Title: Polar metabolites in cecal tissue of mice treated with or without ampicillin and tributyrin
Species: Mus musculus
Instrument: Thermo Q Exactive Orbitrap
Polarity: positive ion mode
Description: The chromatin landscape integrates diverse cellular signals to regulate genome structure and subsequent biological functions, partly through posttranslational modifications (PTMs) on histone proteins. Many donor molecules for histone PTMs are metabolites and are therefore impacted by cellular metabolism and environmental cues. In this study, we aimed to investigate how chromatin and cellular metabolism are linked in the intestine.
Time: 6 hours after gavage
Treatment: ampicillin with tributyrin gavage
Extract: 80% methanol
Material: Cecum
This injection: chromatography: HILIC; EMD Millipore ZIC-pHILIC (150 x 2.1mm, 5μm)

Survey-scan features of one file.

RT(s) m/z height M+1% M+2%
288 544.340 3.6e6 29 -
288 520.311 2.0e6 30 -
288 556.330 1.5e6 31 -
288 568.339 1.3e6 33 -
288 546.356 7.9e5 33 -
290 123.055 1.8e7 6 -
290 244.191 1.5e6 13 -
290 372.311 1.2e6 23 -
290 236.095 8.3e5 10 -
290 226.180 7.9e5 13 -
290 496.340 1.9e8 27 5
290 520.340 1.8e7 30 -
290 522.356 1.3e7 28 -
290 510.355 3.3e6 35 -
290 494.324 3.0e6 27 -
290 638.346 2.5e6 30 -
290 530.324 1.3e6 22 -
290 480.344 1.1e6 29 -
290 508.376 8.7e5 35 -
290 528.311 8.4e5 49 -
291 350.117 2.4e6 17 4
291 218.085 1.3e6 9 5
291 241.204 1.3e6 29 -
292 502.292 1.6e7 30 -
292 480.306 9.3e6 27 -
292 482.324 6.7e6 28 4
292 526.293 5.6e6 30 6
292 478.293 4.1e6 26 -
292 500.277 3.6e6 21 -
292 466.329 2.9e6 27 -
292 482.360 2.4e6 31 5
292 468.308 2.4e6 25 -
292 464.313 1.4e6 24 -
292 865.408 1.3e6 53 -
292 540.366 1.2e6 30 -
292 514.283 9.8e5 22 -
293 153.066 2.8e6 7 -
293 438.298 2.1e6 40 -
293 533.325 6.5e7 29 4
293 480.278 4.9e7 29 3
293 498.288 2.8e7 28 3
293 516.299 2.8e7 30 3
293 497.305 5.5e6 - -
293 515.315 4.6e6 26 -
293 454.293 3.9e6 22 -
293 512.335 1.3e6 26 -
293 478.322 9.9e5 37 -
293 536.325 7.7e5 36 -
295 298.097 3.3e6 11 4
295 563.265 1.5e6 38 -
297 790.558 4.4e6 52 13
297 789.546 7.6e5 - -
306 134.081 1.5e6 6 1
315 150.112 8.2e6 6 1
329 350.117 2.5e6 18 4
329 351.017 1.1e6 16 4
335 865.408 1.0e6 49 20
344 500.295 8.2e5 - -
348 533.325 9.4e7 30 4
348 516.299 3.7e7 30 4
348 498.288 2.6e7 29 3
348 462.267 2.5e7 29 4
348 536.326 1.1e6 21 -
348 538.281 7.9e5 - -
349 335.022 8.6e5 14 4
351 192.069 1.5e6 8 5
362 122.027 9.2e5 - -
366 260.186 1.6e6 13 -
369 241.204 2.6e6 30 -
371 150.112 1.6e8 7 1
371 132.102 9.5e5 7 -
373 86.096 1.1e6 - -
385 549.321 1.4e6 30 4
388 532.294 1.4e6 29 4
394 239.139 1.3e6 - -
398 528.311 1.0e6 28 4
401 246.170 4.3e6 14 1
405 151.062 1.7e6 7 -
405 283.104 1.1e6 13 -
409 761.303 1.0e6 43 12
411 556.298 1.4e6 28 5
412 160.133 1.2e6 9 -
414 170.118 1.7e6 - -
414 188.128 1.1e6 11 -
416 115.087 3.5e6 6 -
422 312.130 1.0e6 13 -
433 136.062 8.2e6 5 -
434 479.192 1.2e6 19 3
435 232.154 7.4e7 12 1
435 268.104 6.5e7 11 1
435 269.101 1.0e6 - -
437 210.134 3.7e6 8 -
437 88.076 2.8e6 - -
437 489.213 7.0e6 21 3
441 139.050 1.1e7 - -
443 121.040 3.5e6 - -
445 227.125 4.0e6 9 -
446 115.063 1.1e6 - -
448 114.066 1.0e8 5 -
450 335.175 8.4e6 14 4
454 257.113 8.0e5 12 -
458 519.113 8.7e6 26 6
461 222.116 9.5e7 9 4
461 325.179 1.1e6 15 -
462 443.225 4.3e7 22 8
462 664.333 1.2e7 34 15
462 686.315 2.2e6 34 15
463 146.118 1.1e6 7 -
463 194.085 7.8e5 11 6
467 533.129 1.0e6 27 6
471 166.072 1.6e6 6 -
474 158.118 2.6e6 7 -
476 130.159 1.9e6 9 -
482 61.040 4.3e7 0 -
482 121.072 1.9e6 2 -
484 172.133 9.6e5 9 -
486 218.139 9.3e6 11 1
488 127.123 1.1e6 9 -
494 229.155 2.9e6 12 -
498 166.123 1.4e6 13 -
503 137.046 1.3e8 5 -
503 159.028 2.9e6 6 -
503 175.002 2.8e6 6 8
503 240.109 2.1e6 10 -
503 273.084 2.0e6 11 -
503 138.043 1.8e6 5 -
511 298.115 1.4e6 13 -
511 503.119 9.7e6 26 6
513 144.102 9.3e6 8 -
515 76.076 2.0e6 4 -
515 239.139 9.8e5 13 -
515 241.155 8.7e5 - -
524 100.112 1.2e6 - -
527 461.108 1.2e6 24 4
528 112.050 7.6e6 5 -
528 228.098 1.6e6 12 3
534 184.064 2.2e6 6 5
534 127.073 1.8e6 3 -
534 447.093 7.8e5 24 4
538 190.107 1.6e6 - -
538 134.027 1.2e6 6 -
540 262.165 1.5e6 13 -
543 102.128 1.1e6 - -
543 129.104 9.1e5 - -
543 121.084 8.5e5 - -
543 162.112 8.4e5 - -
543 134.118 7.7e5 - -
545 171.113 3.5e6 - -
545 58.065 1.8e6 - -
547 166.086 8.0e7 9 -
547 120.081 1.3e7 9 1
549 176.113 8.8e6 - -
549 85.028 2.1e6 - -
549 59.073 8.8e5 - -
549 175.110 8.4e5 - -
551 118.122 8.2e5 - -
555 204.123 3.4e8 10 1
555 118.086 2.4e8 5 -
555 58.065 2.0e6 - -
555 104.107 1.6e6 - -
555 72.980 1.3e6 - -
555 166.107 9.8e5 - -
555 119.083 9.7e5 - -
559 146.118 5.7e7 8 -
559 87.044 2.5e6 4 -
559 72.981 1.2e6 - -
561 90.091 1.3e6 - -
562 220.118 1.1e7 9 -
566 132.102 1.6e8 7 -
566 86.096 3.9e7 5 -
566 139.119 1.0e7 - -
566 92.110 2.3e6 - -
566 194.085 1.8e6 - -
566 173.128 1.1e6 - -
566 130.086 1.0e6 - -
568 90.091 2.0e6 - -
572 493.281 3.7e6 31 5
572 613.283 2.4e6 32 9
574 122.096 1.1e7 9 -
577 144.618 1.8e6 - -
578 537.169 2.9e6 23 5
579 137.046 4.5e7 6 -
579 269.088 1.7e7 11 1
579 165.076 1.0e6 - -
581 182.102 7.9e5 8 -
582 559.151 1.6e6 24 5
583 100.112 1.3e6 - -
583 291.070 8.8e5 11 -
585 152.057 2.3e6 6 -
585 268.104 1.4e6 - -
587 248.149 1.0e7 12 1
587 307.044 1.3e6 - -
587 69.070 9.7e5 4 -
589 138.055 8.7e6 7 -
591 132.102 1.6e8 7 -
591 86.096 4.8e7 6 -
591 139.119 1.1e7 - -
591 92.110 3.0e6 - -
596 194.102 1.1e6 9 -
604 130.050 9.0e5 6 -
606 162.076 1.4e7 7 1
606 116.070 1.2e6 5 -
606 141.066 1.1e6 8 -
606 224.113 1.0e6 9 5
606 204.087 1.0e6 - -
608 173.129 1.9e6 9 -
608 113.107 1.8e6 7 -
612 114.055 1.3e6 6 -
612 132.066 1.2e6 - -
612 162.112 1.0e6 7 -
614 123.055 9.6e5 - -
615 88.112 2.5e6 5 -
615 129.139 9.7e5 8 -
617 112.050 8.3e6 4 -
617 244.093 7.5e6 10 -
617 129.102 2.4e6 7 -
617 148.097 2.4e6 7 -
618 487.179 5.8e6 22 4
621 294.155 2.7e6 13 2
623 178.134 6.6e6 10 -
623 136.062 1.1e6 - -
625 108.081 2.8e6 7 -
627 189.123 4.5e6 10 -
627 166.107 1.2e6 7 -
629 104.070 1.6e7 - -
629 201.052 2.6e6 - -
631 150.058 9.9e7 5 4
631 133.032 1.3e7 5 4
631 156.072 9.6e6 - -
631 104.053 9.4e6 4 4
631 282.120 3.2e6 13 1
633 205.097 1.9e7 12 1
633 212.095 1.7e7 7 5
633 188.071 6.2e6 13 -
633 138.049 1.1e6 - -
633 102.055 1.1e6 6 -
635 132.102 1.7e6 - -
635 166.072 1.0e6 7 -
638 148.133 1.1e6 7 -
642 115.123 1.2e6 7 -
644 198.124 7.2e6 9 -
646 130.086 7.9e6 6 -
646 148.097 1.7e6 - -
648 74.096 6.9e6 5 -
650 86.060 1.3e6 - -
654 160.097 2.1e6 - -
656 59.061 1.3e6 - -
660 118.086 6.1e7 5 -
660 72.081 1.1e7 5 -
660 70.065 1.1e7 4 -
660 100.112 4.3e6 6 -
660 124.100 2.1e6 - -
660 143.118 1.4e6 - -
660 157.097 8.7e5 - -
660 75.075 7.8e5 - -
662 116.070 2.9e8 6 -
662 122.084 1.9e7 - -
662 117.068 1.1e6 - -
665 104.107 1.3e9 0 -
665 105.110 7.1e7 2 -
665 72.982 3.0e6 - -
665 59.073 9.4e5 - -
667 58.065 4.0e6 - -
667 207.207 1.0e6 - -
671 265.112 1.1e6 - -
671 101.107 1.0e6 - -
673 203.139 1.5e6 - -
675 60.081 5.0e7 - -
675 86.096 2.0e6 - -
675 306.081 8.4e5 - -
677 87.092 8.6e5 - -
679 126.103 1.1e6 - -
681 234.077 2.1e6 - -
681 284.099 1.8e6 11 -
681 322.055 1.4e6 - -
681 152.057 8.7e5 - -
681 158.092 8.1e5 7 -
683 212.095 1.2e7 - -
683 164.092 2.4e6 7 -
683 267.134 2.4e6 - -
683 171.113 2.4e6 11 -
683 198.087 1.4e6 7 -
683 86.060 1.2e6 6 -
685 90.091 4.1e7 0 -
685 91.095 1.8e6 6 -
685 143.082 1.2e6 7 -
687 144.982 9.1e5 - -
688 170.092 5.3e6 8 2
688 146.081 3.5e6 8 -
688 148.097 1.7e6 7 -
690 187.108 2.1e6 10 -
690 136.062 1.3e6 6 -
690 254.161 9.6e5 - -
690 130.050 8.6e5 - -
694 106.086 2.0e7 4 -
694 88.076 2.4e6 4 -
694 148.043 8.1e5 - -
696 162.112 3.0e8 8 1
696 160.133 4.0e7 8 -
696 137.071 2.7e6 8 -
696 58.065 1.6e6 - -
696 163.110 1.1e6 - -
696 72.982 9.0e5 - -
698 72.983 8.2e5 - -
702 59.061 2.6e7 3 -
702 146.118 1.4e7 8 -
704 144.982 9.6e5 - -
708 122.081 6.0e7 4 -
708 136.062 1.4e6 - -
708 280.139 1.4e6 15 -
708 189.123 1.2e6 7 -
710 190.107 2.7e6 9 -
710 189.087 9.7e5 10 -
712 114.066 1.5e6 - -
719 224.113 3.1e6 10 -
725 118.086 2.2e7 5 -
725 100.076 1.5e6 5 -
725 134.081 1.2e6 5 -
725 213.098 8.7e5 - -
727 182.081 2.1e7 9 -
727 104.070 1.5e7 5 -
727 205.068 6.2e6 7 1
727 250.051 2.6e6 7 -
727 165.055 2.3e6 12 -
727 192.108 1.9e6 - -
727 136.076 1.5e6 - -
727 86.060 1.4e6 7 -
731 139.050 6.5e6 7 -
731 256.082 1.7e6 12 -
731 277.089 1.4e6 9 -
731 164.128 1.2e6 7 -
731 368.128 1.1e6 16 4
733 137.071 3.7e7 8 -
733 293.063 1.6e6 11 7
733 130.098 1.3e6 5 -
739 76.076 1.6e6 3 -
744 160.076 1.8e7 10 -
744 177.102 1.4e7 11 -
748 175.108 2.8e6 7 -
752 184.060 1.1e6 - -
753 467.251 9.1e5 24 4
754 170.092 1.9e6 8 4
754 194.102 9.9e5 10 -
758 127.050 3.5e6 6 -
758 59.061 1.4e6 3 -
766 174.087 1.6e6 6 -
770 276.191 1.3e6 15 -
772 280.092 7.7e6 8 1
772 296.066 6.4e6 9 6
775 362.084 1.7e6 - -
775 166.053 9.4e5 - -
776 537.195 1.1e7 17 4
776 553.169 5.3e6 18 8
776 526.198 1.3e6 53 -
777 262.103 7.0e6 - -
777 283.110 9.0e5 - -
777 72.983 7.7e5 - -
778 794.297 4.5e6 29 6
778 810.271 1.1e6 30 13
778 654.749 1.0e6 56 -
779 258.110 4.1e8 9 1
779 104.107 4.2e6 - -
779 284.106 3.5e6 10 -
779 261.605 1.9e6 - -
779 259.108 1.8e6 - -
779 125.000 1.2e6 - -
779 523.198 1.7e6 20 4
781 262.605 1.3e6 - -
781 515.213 4.9e7 18 4
781 772.315 2.4e6 28 8
783 389.180 1.1e7 13 -
783 646.282 3.3e6 24 6
783 668.264 9.5e5 24 5
787 520.249 9.5e5 19 4
789 651.318 9.4e5 24 5
790 72.983 2.9e6 - -
792 230.096 1.6e6 11 -
792 72.055 1.3e6 - -
792 132.126 1.2e6 - -
792 87.079 1.2e6 - -
794 132.077 1.5e9 4 -
794 263.146 2.1e7 8 -
794 133.074 1.6e7 4 -
796 72.983 2.0e6 - -
798 170.033 1.1e6 - -
798 154.059 9.5e5 - -
802 217.129 1.5e6 - -
803 129.066 1.1e6 - -
805 90.055 1.0e8 4 -
805 131.082 7.8e5 - -
807 94.062 9.4e5 - -
809 120.065 6.3e7 5 1
809 102.055 9.3e6 4 -
809 74.060 5.2e6 3 -
809 168.077 2.7e6 9 -
809 125.076 2.1e6 - -
809 190.107 1.9e6 - -
809 194.085 9.6e5 - -
811 379.121 1.6e6 12 -
811 229.118 9.4e5 15 -
